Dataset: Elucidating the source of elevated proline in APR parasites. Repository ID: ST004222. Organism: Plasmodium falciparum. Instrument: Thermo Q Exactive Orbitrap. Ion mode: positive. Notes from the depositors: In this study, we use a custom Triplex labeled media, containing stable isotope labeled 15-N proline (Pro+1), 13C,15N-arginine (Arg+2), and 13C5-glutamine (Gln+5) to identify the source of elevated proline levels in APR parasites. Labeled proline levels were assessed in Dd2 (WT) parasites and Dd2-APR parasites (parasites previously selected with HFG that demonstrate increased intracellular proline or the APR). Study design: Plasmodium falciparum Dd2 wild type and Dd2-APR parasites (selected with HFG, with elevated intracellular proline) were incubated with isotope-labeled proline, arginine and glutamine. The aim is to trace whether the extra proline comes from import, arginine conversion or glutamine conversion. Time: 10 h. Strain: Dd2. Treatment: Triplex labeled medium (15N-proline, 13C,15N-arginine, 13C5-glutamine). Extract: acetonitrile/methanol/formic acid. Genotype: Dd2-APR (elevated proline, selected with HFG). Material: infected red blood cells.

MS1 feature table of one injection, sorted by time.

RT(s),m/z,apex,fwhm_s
683,112.112,9.1e5,3
683,214.010,1.6e5,5
683,214.123,1.7e5,3
683,214.170,1.5e5,10
684,142.004,1.6e5,10
686,132.102,2.0e5,104
686,72.081,2.0e5,1
686,142.948,4.6e5,7
687,72.081,2.5e5,2
688,214.007,1.7e5,1
688,422.129,1.6e5,23
689,214.100,1.6e5,7
689,112.112,7.1e5,5
689,214.170,1.7e5,4
690,214.124,1.5e5,7
691,100.049,1.5e5,3
691,229.155,1.8e5,6
692,184.046,2.0e5,1
692,214.173,1.7e5,8
692,184.065,2.1e5,3
692,252.665,2.6e5,5
692,214.056,1.6e5,7
693,214.009,1.8e5,3
693,511.098,1.6e5,5
693,252.163,1.0e6,5
693,489.115,7.7e5,5
693,184.141,2.7e5,1
693,184.045,2.1e5,1
693,72.081,2.1e5,2
693,503.319,2.7e5,4
693,184.098,2.2e5,1
693,214.172,1.7e5,10
694,184.048,2.8e5,1
695,184.098,2.7e5,1
695,125.000,1.8e5,5
695,125.986,9.1e5,30
695,72.081,1.9e5,2
695,184.138,3.7e5,1
696,184.065,3.5e5,11
696,72.081,2.0e5,27
696,214.007,1.7e5,1
696,184.098,2.1e5,2
697,262.051,1.9e5,11
697,367.235,1.6e5,5
697,112.112,4.7e5,2
697,125.000,1.8e5,2
698,326.014,3.7e5,29
698,104.107,3.3e5,18
698,214.056,1.7e5,9
698,347.996,1.7e5,24
698,368.144,1.9e5,11
698,118.086,1.7e5,125
699,228.037,4.5e5,23
699,222.030,4.6e5,16
699,146.982,3.7e5,19
699,185.071,1.9e5,17
700,186.078,4.2e5,18
700,207.059,3.1e5,19
700,184.100,3.8e5,1
700,125.000,2.0e5,12
701,112.112,4.8e5,2
701,509.081,1.7e5,16
701,184.081,3.1e5,11
701,214.101,1.5e5,7
701,184.010,3.6e5,5
701,142.004,1.7e5,13
701,77.038,5.1e5,48
701,184.101,3.2e5,1
702,184.007,3.7e5,1
702,184.137,2.0e5,1
703,184.065,2.9e5,9
704,214.009,1.8e5,1
704,214.058,1.6e5,3
704,184.140,3.2e5,7
705,184.137,2.9e5,5
706,214.124,1.6e5,10
707,107.070,2.3e5,66
707,214.101,1.6e5,3
708,214.055,1.5e5,6
709,123.055,3.5e5,17
711,184.065,2.0e5,7
712,473.120,7.2e5,6
712,184.007,1.9e5,3
712,214.100,1.6e5,4
712,214.058,1.6e5,1
712,344.066,1.6e5,6
712,184.141,1.6e5,2
713,77.038,4.6e5,16
713,214.171,1.8e5,3
713,214.055,1.7e5,1
713,184.046,1.7e5,1
715,214.055,1.7e5,1
717,214.123,1.7e5,7
717,142.004,1.6e5,20
717,694.980,1.6e5,1
718,214.079,1.8e5,20
719,142.948,3.3e5,8
720,214.173,1.7e5,1
721,125.986,9.2e5,6
723,77.038,4.8e5,6
725,77.038,4.8e5,2
725,214.009,2.0e5,2
725,214.056,1.9e5,9
725,124.087,3.3e5,4
726,214.124,1.8e5,9
726,214.100,1.7e5,9
727,214.010,1.6e5,2
728,125.986,9.0e5,7
729,77.038,4.7e5,4
729,112.112,2.6e5,1
729,214.171,1.9e5,1
729,142.948,3.5e5,9
729,214.007,1.7e5,5
731,203.223,9.1e5,76
731,124.087,3.3e5,22
731,214.172,1.9e5,5
731,123.055,3.2e5,11
731,129.139,1.1e6,13
732,142.948,3.4e5,3
732,132.102,1.8e5,69
734,77.038,4.9e5,7
735,214.101,1.8e5,22
736,214.008,1.9e5,5
736,214.172,1.8e5,6
737,142.948,3.7e5,2
739,77.038,4.7e5,6
740,214.008,1.8e5,3
741,125.986,9.0e5,19
741,214.173,1.8e5,1
741,214.079,1.7e5,16
742,84.960,3.0e5,2
742,123.055,3.5e5,34
742,214.057,1.8e5,1
743,129.139,9.0e5,6
743,112.112,2.5e5,3
744,77.038,4.5e5,1
745,84.960,2.3e5,1
745,77.038,4.9e5,3
745,112.113,1.7e5,2
747,214.056,1.7e5,9
747,214.172,1.8e5,2
747,214.124,1.8e5,6
748,100.078,1.9e5,1
749,129.139,8.0e5,42
749,214.122,1.6e5,1
750,125.986,8.7e5,7
750,288.922,1.6e5,106
750,214.125,1.7e5,1
750,77.038,4.9e5,5
751,214.170,1.7e5,1
752,142.948,3.8e5,35
752,214.172,2.0e5,4
755,112.113,2.2e5,2
756,214.008,2.0e5,5
757,77.038,5.1e5,3
757,214.172,2.0e5,5
757,214.056,1.8e5,3
758,125.986,8.8e5,4
760,684.583,2.3e5,3
760,760.758,2.3e5,5
760,684.684,1.7e5,4
761,214.123,1.9e5,6
761,760.313,3.4e5,5
761,684.483,2.1e5,4
761,760.536,3.7e5,5
762,125.986,8.7e5,3
762,760.425,3.2e5,6
762,214.172,1.8e5,2
762,760.870,1.7e5,5
763,124.087,3.2e5,80
764,125.986,8.8e5,2
764,214.170,1.9e5,4
766,214.058,1.8e5,5
766,77.038,5.3e5,17
766,214.124,1.9e5,11
766,214.101,1.9e5,18
766,214.009,2.0e5,1
767,214.079,1.8e5,42
767,142.004,1.8e5,47
768,214.007,1.9e5,1
768,214.055,1.9e5,4
772,214.172,2.0e5,7
772,214.056,1.7e5,10
775,112.112,1.8e5,22
776,125.986,8.3e5,1
777,141.959,2.9e5,35
778,214.173,2.1e5,9
779,77.038,4.8e5,4
779,214.007,2.0e5,8
780,77.038,4.6e5,1
780,112.112,1.6e5,32
782,214.055,1.6e5,2
782,214.010,1.9e5,4
783,214.008,2.0e5,5
784,214.124,1.9e5,11
784,100.086,1.5e5,1
784,279.687,5.0e5,8
786,142.948,3.4e5,48
787,214.172,1.8e5,2
792,77.038,5.0e5,12
